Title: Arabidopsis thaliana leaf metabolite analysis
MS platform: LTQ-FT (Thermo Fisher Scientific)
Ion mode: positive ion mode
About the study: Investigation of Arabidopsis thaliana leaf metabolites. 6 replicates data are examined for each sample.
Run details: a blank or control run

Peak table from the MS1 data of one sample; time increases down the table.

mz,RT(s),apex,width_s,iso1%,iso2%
1101.643,450,4.0e3,29,-,-
235.181,452,7.8e4,18,-,-
308.001,452,4.8e4,4,-,-
376.042,452,4.3e3,22,-,-
309.998,453,5.1e4,7,-,-
236.184,455,1.3e4,29,-,-
540.611,457,5.3e3,6,-,-
378.039,457,4.4e3,12,-,-
610.294,459,4.4e3,7,-,-
376.030,465,2.3e3,5,-,-
249.206,466,6.7e3,10,-,-
1125.631,466,4.0e3,9,-,-
818.915,467,5.2e3,14,-,-
810.887,468,4.6e3,14,-,-
311.995,472,1.6e4,25,-,-
235.181,474,7.2e4,16,16,-
307.996,474,5.8e3,21,-,-
377.042,474,3.0e3,8,-,-
235.181,478,6.0e4,4,-,-
821.906,478,6.5e3,4,-,-
271.188,479,3.7e3,12,-,-
249.206,485,7.0e3,23,-,-
310.004,485,2.5e3,6,-,-
379.039,488,4.2e3,38,-,-
377.042,490,5.5e3,8,-,-
311.995,491,1.7e4,7,-,-
249.206,493,8.0e3,25,-,-
1103.702,495,2.0e4,38,-,-
236.184,495,1.3e4,27,-,-
1124.626,495,1.1e4,27,45,-
607.265,495,6.1e3,64,-,-
1123.677,495,2.3e5,47,71,25
810.888,495,4.8e3,27,-,-
235.183,495,4.5e3,8,-,-
1118.722,496,4.8e4,216,69,-
1126.687,500,1.6e4,26,-,-
271.188,500,5.8e3,14,-,-
1120.728,502,1.3e4,23,-,-
309.004,504,7.3e3,39,-,-
1104.705,504,7.2e3,31,-,-
249.207,504,4.4e3,9,-,-
1139.652,504,4.3e3,6,-,-
1123.624,506,1.6e4,32,-,-
309.993,506,5.7e3,21,-,-
308.001,507,5.1e4,5,-,-
236.184,507,1.3e4,9,-,-
1118.669,507,4.6e3,19,-,-
540.612,508,7.1e3,9,-,-
235.180,512,8.6e4,8,17,-
309.999,512,5.1e4,5,-,-
311.995,512,1.8e4,9,-,-
810.887,512,5.6e3,22,-,-
235.181,517,6.7e4,6,17,-
378.039,517,4.4e3,8,-,-
311.996,518,1.4e4,5,-,-
235.181,521,6.4e4,4,-,-
249.206,524,8.8e3,8,-,-
376.042,528,6.6e3,29,-,-
235.181,529,9.2e4,13,-,-
309.998,529,5.9e4,68,-,-
378.035,529,3.2e4,91,16,-
309.004,529,9.0e3,26,-,-
1101.644,529,5.7e3,12,-,-
811.919,529,1.7e4,21,-,-
309.998,534,5.6e4,7,-,-
311.995,534,1.7e4,11,-,-
236.184,534,1.4e4,18,-,-
249.206,537,7.6e3,16,-,-
236.185,539,1.0e4,3,-,-
378.039,539,4.5e3,8,-,-
310.000,541,1.3e4,9,-,-
249.206,544,7.7e3,7,-,-
1102.646,545,4.0e3,12,-,-
818.411,546,7.2e3,13,-,-
1101.646,546,3.3e3,8,-,-
236.184,546,1.3e4,11,-,-
249.206,549,5.5e3,8,-,-
235.181,550,9.1e4,17,-,-
308.001,550,6.2e4,5,-,-
309.998,551,6.4e4,53,14,-
1147.756,551,1.1e4,52,-,-
611.287,551,9.0e3,15,-,-
609.264,551,8.7e3,8,-,-
821.405,551,8.2e3,48,-,-
308.001,555,6.3e4,114,12,-
249.206,555,6.5e3,7,-,-
376.038,556,3.7e4,58,-,-
311.995,556,2.2e4,25,-,-
610.294,556,6.4e3,7,-,-
235.181,557,8.7e4,23,17,-
810.386,557,9.0e3,19,-,-
821.907,557,7.9e3,36,-,-
812.420,557,5.4e3,8,-,-
378.039,557,5.1e3,6,-,-
1118.667,557,4.7e3,17,-,-
1146.753,558,1.6e4,59,-,-
380.032,561,1.2e4,57,-,-
607.263,561,3.3e3,4,-,-
376.039,561,2.8e4,7,-,-
235.181,562,7.8e4,4,20,-
810.888,562,8.3e3,15,-,-
811.389,564,2.9e3,8,-,-
818.913,565,6.2e3,23,-,-
309.999,566,4.0e4,3,-,-
378.039,568,3.4e3,6,-,-
822.409,569,3.4e3,6,-,-
249.206,571,6.8e3,5,-,-
1118.669,571,4.3e3,21,-,-
267.951,574,3.8e3,8,-,-
235.180,577,7.4e4,10,-,-
309.004,577,8.1e3,42,-,-
607.265,578,4.4e3,10,-,-
311.995,578,1.7e4,75,-,-
540.611,578,5.6e3,4,-,-
311.997,578,4.1e3,7,-,-
377.041,579,7.4e3,5,-,-
810.386,579,6.8e3,39,-,-
1101.642,579,5.4e3,30,-,-
235.181,584,7.3e4,14,19,-
236.184,587,1.1e4,4,-,-
236.184,590,1.5e4,5,-,-
249.206,590,6.7e3,21,-,-
379.038,590,3.6e3,10,-,-
818.412,591,7.8e3,26,-,-
837.372,591,5.6e3,14,-,-
235.181,593,7.4e4,19,-,-
309.999,593,4.2e4,7,18,-
309.993,595,5.3e3,28,-,-
607.265,595,4.8e3,18,-,-
235.188,596,3.9e3,6,-,-
308.007,596,3.3e3,4,-,-
235.181,598,6.8e4,7,-,-
376.042,599,5.0e3,8,-,-
1101.644,601,2.9e3,5,-,-
1125.629,602,4.7e3,16,-,-
812.420,606,3.7e3,9,-,-
307.985,608,3.3e3,8,-,-
818.914,611,4.9e3,12,-,-
311.997,611,3.0e3,21,-,-
235.181,612,6.2e4,4,20,-
249.206,614,6.4e3,23,-,-
1102.645,614,3.8e3,12,-,-
235.180,616,6.8e4,7,15,-
1118.669,616,3.1e3,10,-,-
309.998,617,5.1e4,72,-,-
540.612,617,4.3e3,11,-,-
235.181,623,7.8e4,19,14,-
611.287,623,7.9e3,7,-,-
377.041,628,4.7e3,26,-,-
1124.737,631,3.4e3,7,-,-
379.038,632,5.5e3,8,-,-
310.000,634,9.0e3,9,-,-
810.387,634,6.2e3,22,-,-
309.993,635,5.0e3,33,-,-
1104.706,637,5.7e3,28,-,-
811.447,637,3.0e3,7,-,-
818.412,640,5.6e3,14,84,-
376.042,642,4.3e3,26,-,-
311.001,645,1.0e4,11,-,-
235.181,646,7.4e4,34,-,-
379.038,646,5.9e3,10,-,-
607.265,646,5.2e3,17,-,-
377.041,650,5.1e3,35,-,-
1101.643,651,5.7e3,43,-,-
376.041,651,5.6e3,8,-,-
311.995,655,1.2e4,7,-,-
1118.666,655,2.9e3,5,-,-
309.004,656,8.7e3,29,-,-
249.206,656,8.3e3,19,-,-
307.996,656,3.4e3,16,-,-
1102.645,656,3.4e3,14,-,-
236.184,657,1.1e4,4,-,-
1104.704,662,4.9e3,15,-,-
810.387,662,4.9e3,17,-,-
236.185,662,3.0e3,4,-,-
818.914,663,5.6e3,13,-,-
821.405,666,8.0e3,10,-,-
235.181,668,7.3e4,6,19,-
380.032,668,1.0e4,71,-,-
540.612,669,6.2e3,13,-,-
607.264,669,4.6e3,10,-,-
309.993,669,4.5e3,13,-,-
1118.671,671,2.9e3,9,-,-
307.995,671,2.8e3,5,-,-
235.180,672,7.0e4,15,-,-
810.386,673,5.6e3,36,-,-
235.181,683,6.4e4,3,-,-
311.001,685,8.2e3,6,-,-
379.038,685,5.4e3,19,-,-
236.184,687,1.2e4,13,-,-
309.004,687,6.3e3,21,-,-
249.206,688,7.1e3,30,-,-
818.413,689,7.8e3,11,-,-
818.913,690,3.7e3,14,-,-
235.180,691,7.0e4,12,14,-
311.997,691,4.4e3,13,-,-
308.002,693,3.8e4,4,-,-
311.001,694,6.3e3,10,-,-
377.042,695,5.3e3,22,-,-
821.906,697,4.0e3,18,-,-
